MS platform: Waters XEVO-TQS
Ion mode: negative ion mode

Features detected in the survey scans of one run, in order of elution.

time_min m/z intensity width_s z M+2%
0.14 173.262 3.8e6 8 - -
0.20 272.454 1.7e6 16 - -
0.20 244.728 1.5e6 16 - -
0.24 273.287 1.7e6 14 - -
0.24 292.433 1.1e6 10 - -
0.27 194.331 1.8e6 27 - -
0.27 274.824 1.8e6 16 - -
0.27 202.720 1.5e6 22 - -
0.31 311.258 1.8e6 22 - -
0.34 274.568 2.1e6 12 - -
0.34 273.415 1.8e6 24 - -
0.34 334.950 1.6e6 27 - -
0.34 94.556 1.3e6 20 - -
0.34 254.653 1.1e6 22 - -
0.37 283.340 3.4e6 12 - -
0.37 274.311 2.6e6 10 - -
0.37 216.936 2.3e6 20 - -
0.37 174.159 2.1e6 16 - -
0.37 176.785 1.7e6 12 - -
0.37 61.957 1.5e6 12 - -
0.37 286.670 1.2e6 20 - -
0.37 182.804 1.1e6 29 - -
0.41 168.331 2.5e6 14 - -
0.41 217.064 2.5e6 16 - -
0.41 119.404 2.4e6 12 - -
0.41 293.201 2.3e6 51 - -
0.41 311.066 1.5e6 14 - -
0.41 233.521 1.5e6 10 - -
0.41 140.986 1.5e6 20 - -
0.41 197.277 1.4e6 27 - -
0.41 203.104 1.4e6 39 - -
0.41 272.583 1.3e6 22 - -
0.41 335.398 1.1e6 18 - -
0.44 182.612 2.5e6 8 - -
0.44 182.868 2.5e6 31 - -
0.44 310.810 2.5e6 8 - -
0.44 112.680 1.9e6 14 - -
0.44 245.304 1.7e6 12 - -
0.44 62.021 1.7e6 12 - -
0.44 156.548 1.6e6 20 - -
